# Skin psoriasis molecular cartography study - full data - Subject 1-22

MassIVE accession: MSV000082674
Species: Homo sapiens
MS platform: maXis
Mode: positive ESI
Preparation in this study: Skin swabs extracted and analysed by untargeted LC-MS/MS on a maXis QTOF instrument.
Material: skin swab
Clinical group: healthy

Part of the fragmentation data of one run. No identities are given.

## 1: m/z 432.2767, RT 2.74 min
{"data": [[415.2545, 100.0], [432.2782, 53.6], [416.2614, 23.6], [177.1117, 19.1], [204.0695, 8.7], [328.2104, 7.2], [221.1329, 7.1], [309.1871, 6.6], [327.1940, 6.6], [353.2236, 4.6], [303.1307, 4.5], [261.0565, 4.2], [369.0481, 4.2], [211.1297, 3.9]]}

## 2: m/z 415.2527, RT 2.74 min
{"data": [[415.2495, 100.0], [133.0873, 68.3], [177.1140, 36.9], [264.1477, 16.6], [247.0475, 15.7], [249.0276, 14.0], [413.2209, 14.0], [413.2658, 14.0], [371.2295, 10.8], [283.1679, 9.9]]}

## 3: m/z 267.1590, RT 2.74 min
{"data": [[267.1617, 100.0], [161.0596, 14.0], [244.0342, 13.5], [194.0498, 12.2], [245.0128, 10.3], [249.1451, 8.7]]}

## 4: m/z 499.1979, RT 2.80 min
{"data": [[271.0960, 100.0], [137.0598, 18.9], [285.1144, 16.8], [273.1075, 14.3], [167.0659, 10.6], [496.2450, 8.7], [497.2364, 7.6], [213.0922, 6.9], [347.1221, 6.4], [272.1035, 5.9], [181.0571, 5.3], [431.0112, 5.2], [472.1201, 5.2], [315.1212, 5.1]]}

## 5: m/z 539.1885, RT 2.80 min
{"data": [[539.1870, 100.0], [285.1200, 16.9], [176.0525, 12.4], [256.1090, 12.4], [411.9293, 12.2], [355.0597, 12.0], [275.1012, 11.3], [377.1612, 11.0], [320.1088, 9.6], [450.1469, 8.9], [179.0654, 8.4], [344.0876, 8.4], [375.1529, 8.4], [525.9495, 8.0]]}

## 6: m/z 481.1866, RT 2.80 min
{"data": [[137.0612, 100.0], [298.1184, 39.4], [297.1231, 38.9], [316.1208, 32.7], [265.0849, 28.7], [285.1060, 24.4], [181.0606, 23.4], [179.0682, 22.4], [315.1254, 22.2], [138.0641, 19.9], [307.1211, 17.9], [239.0735, 17.2], [323.1711, 16.7], [233.0577, 16.5]]}

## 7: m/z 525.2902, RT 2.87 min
{"data": [[525.2925, 100.0], [219.1002, 17.4], [205.1188, 5.3], [310.1281, 5.0], [163.0755, 4.8], [272.1010, 4.3], [237.0408, 4.2], [177.0836, 4.2], [267.0977, 4.2], [481.2995, 4.1], [220.1027, 3.9], [522.2400, 3.7], [309.1461, 3.6], [523.2759, 3.6]]}

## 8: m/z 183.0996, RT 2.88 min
{"data": [[159.9693, 100.0], [155.0671, 43.8], [177.9805, 33.6], [165.0977, 25.2], [155.0314, 24.8], [153.0549, 20.8], [124.0826, 19.9], [164.0611, 19.5], [158.9704, 14.2]]}

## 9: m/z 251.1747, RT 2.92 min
{"data": [[251.1723, 100.0], [217.0676, 22.8], [164.1107, 21.1], [161.0794, 19.3], [130.0857, 14.5], [231.9833, 14.0], [232.1335, 13.7], [87.1023, 12.7], [232.7732, 11.2], [233.1550, 10.7]]}

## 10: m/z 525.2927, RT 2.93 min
{"data": [[525.2884, 100.0], [219.1007, 11.7], [281.1312, 6.8], [267.1549, 4.3], [220.1021, 2.9], [282.1312, 2.9], [522.3292, 2.8], [151.0398, 2.8], [186.0694, 2.5], [283.1519, 2.4], [237.1055, 2.0], [523.1130, 1.9], [189.0830, 1.9], [183.0588, 1.8]]}

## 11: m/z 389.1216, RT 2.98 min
{"data": [[389.1253, 100.0], [229.0945, 18.2], [261.0996, 13.8], [359.1698, 12.2], [369.1755, 12.2], [238.1744, 11.9], [305.0986, 10.5], [339.0934, 9.9], [265.0773, 9.8], [161.0591, 9.2], [175.0727, 9.2], [255.0948, 8.4], [361.2849, 8.4], [363.1322, 8.4]]}

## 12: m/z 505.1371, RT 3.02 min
{"data": [[505.1305, 100.0], [162.0253, 14.4], [443.1765, 13.0], [229.0229, 12.8], [276.0660, 12.6], [503.1468, 12.6], [244.1555, 12.3], [127.0415, 11.7], [133.0864, 11.1], [226.0801, 10.9], [181.0478, 10.5], [459.1504, 10.1], [215.0692, 9.5], [247.0657, 8.8]]}

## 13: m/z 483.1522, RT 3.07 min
{"data": [[181.0500, 100.0], [343.1060, 25.0], [231.0674, 17.5], [182.0537, 16.3], [199.0617, 16.0], [241.0659, 10.4], [325.0952, 7.9], [267.1669, 7.6], [249.0756, 6.7], [139.0449, 6.1], [429.1077, 5.8], [140.0435, 5.1], [345.1025, 5.0], [123.0447, 4.8]]}

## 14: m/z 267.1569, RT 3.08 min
{"data": [[267.1564, 100.0], [249.1109, 22.3], [249.1407, 4.4], [250.1185, 4.3], [159.0829, 2.4], [204.0777, 1.5], [209.1156, 1.4], [161.0997, 1.3], [188.0768, 1.3], [199.0867, 1.1], [261.0514, 1.1], [220.1756, 1.0], [232.1089, 1.0], [182.0312, 0.8]]}

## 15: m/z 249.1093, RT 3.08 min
{"data": [[249.1118, 100.0], [159.0815, 20.6], [187.0784, 11.8], [219.0993, 8.3], [106.0253, 8.0], [169.0689, 6.7], [243.9425, 5.7], [225.0025, 4.1], [134.1706, 2.3]]}

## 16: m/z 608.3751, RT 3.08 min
{"data": [[177.1141, 100.0], [133.0880, 70.6], [591.3665, 70.6], [592.3577, 70.6], [606.2189, 52.0], [89.0611, 44.7], [323.1474, 44.7], [390.1809, 43.3], [323.1828, 38.0], [171.1111, 36.7], [580.1462, 36.0], [325.1936, 35.3], [281.1343, 34.0], [104.0413, 31.3]]}

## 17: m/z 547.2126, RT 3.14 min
{"data": [[547.2206, 100.0], [194.0637, 9.1], [131.0814, 7.7], [285.1313, 7.5], [229.0147, 6.7], [240.0804, 6.5], [215.0420, 5.8], [150.0533, 5.7], [137.0614, 5.6], [227.0637, 5.6], [158.9966, 5.5], [372.2358, 5.3], [164.0816, 5.0], [262.1732, 5.0]]}

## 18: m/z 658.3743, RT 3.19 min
{"data": [[658.3684, 100.0], [283.1576, 5.6], [285.1404, 4.8], [133.0612, 4.7], [418.1124, 4.6], [181.0530, 4.2], [421.2219, 4.1], [444.0821, 4.1], [329.1581, 3.8], [277.0813, 3.8], [269.1353, 3.6], [283.1330, 3.6], [358.0634, 3.6], [497.1075, 3.6]]}

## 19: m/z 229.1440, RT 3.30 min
{"data": [[229.1411, 100.0], [100.0919, 18.9], [204.9662, 18.3], [211.0724, 17.4], [186.9590, 14.0], [181.9459, 13.4], [145.9278, 10.9]]}

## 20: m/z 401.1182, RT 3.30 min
{"data": [[401.1193, 100.0], [199.0975, 32.1], [399.1934, 28.1], [262.1297, 26.5], [369.2265, 22.9], [288.9216, 22.5], [245.1176, 22.2], [271.0969, 21.5], [265.1634, 21.2], [335.0283, 21.2], [170.0878, 20.2], [332.3162, 19.5], [210.1259, 19.2], [318.0816, 18.9]]}

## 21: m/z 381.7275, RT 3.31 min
{"data": [[133.0871, 100.0], [177.1095, 95.6], [283.1742, 42.8], [221.1343, 37.0], [89.0593, 34.3], [379.2104, 33.2], [380.2232, 32.9], [272.1429, 25.3], [249.0198, 24.3], [151.1119, 22.6], [148.0524, 22.3], [134.0958, 20.9], [204.0636, 20.9], [258.1868, 20.5]]}

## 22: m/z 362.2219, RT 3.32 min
{"data": [[133.0854, 100.0], [177.1089, 70.9], [167.0641, 39.3], [362.2202, 25.4], [199.1253, 24.1], [124.0813, 20.5], [193.1072, 19.1], [265.1732, 19.1], [143.1056, 18.8], [353.2170, 18.5], [330.1122, 15.8], [340.2166, 15.8], [89.0577, 15.2], [90.0614, 15.2]]}

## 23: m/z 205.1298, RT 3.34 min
{"data": [[189.1146, 100.0], [178.1222, 85.9], [120.9794, 58.7], [137.0573, 57.6], [187.0981, 50.0]]}

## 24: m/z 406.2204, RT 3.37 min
{"data": [[331.1718, 100.0], [210.1084, 92.7], [206.1552, 78.3], [179.1330, 75.9], [395.7311, 71.1], [195.0959, 67.5], [258.0649, 67.5], [341.2303, 66.3], [86.0950, 65.1], [239.1073, 57.8], [349.1662, 57.8], [152.0371, 56.6], [221.0742, 56.6], [301.1117, 55.4]]}

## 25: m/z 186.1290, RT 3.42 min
{"data": [[163.1148, 100.0], [181.1255, 57.5], [167.1083, 27.9], [75.0215, 25.8], [159.1145, 23.8], [163.9572, 22.1], [151.1026, 21.7], [145.1042, 20.0], [144.9377, 17.5], [181.9451, 11.2], [163.1669, 7.1], [144.8655, 6.2], [128.0870, 5.4]]}

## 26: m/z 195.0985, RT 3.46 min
{"data": [[195.0985, 100.0], [177.0862, 10.0]]}

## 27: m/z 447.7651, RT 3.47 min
{"data": [[133.0849, 100.0], [89.0596, 47.6], [177.1136, 39.5], [221.1369, 28.5], [243.1512, 22.8], [439.2504, 19.1], [207.0595, 17.9], [166.0891, 17.1], [321.1397, 15.9], [339.0939, 14.9], [259.1293, 14.6], [305.1545, 14.6], [287.0880, 14.1], [165.0585, 13.9]]}

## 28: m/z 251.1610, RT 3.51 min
{"data": [[251.1645, 100.0], [173.1262, 11.4], [187.1142, 10.2], [86.9032, 7.8], [177.1351, 7.8], [227.0687, 7.7], [158.0505, 5.8], [135.1194, 4.6], [192.0930, 4.6], [157.1071, 4.4], [183.1339, 4.3]]}

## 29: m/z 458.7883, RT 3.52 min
{"data": [[89.0609, 100.0], [133.0861, 66.3], [177.1099, 34.6], [283.1736, 28.1], [305.1600, 27.5], [457.1373, 26.9], [232.0711, 26.6], [134.0905, 23.7], [440.2965, 22.5], [243.1462, 21.9], [349.1813, 21.0], [185.0835, 19.5], [237.1346, 18.9], [269.1149, 18.3]]}

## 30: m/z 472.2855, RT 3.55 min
{"data": [[133.0856, 100.0], [177.1128, 91.0], [89.0595, 47.2], [221.1404, 20.4], [265.1675, 13.8], [134.0891, 9.0], [283.1792, 7.8], [164.1039, 7.7], [178.1168, 7.4], [397.2447, 6.4], [415.2458, 6.3], [175.1024, 5.2], [155.1001, 4.7], [117.0910, 4.6]]}
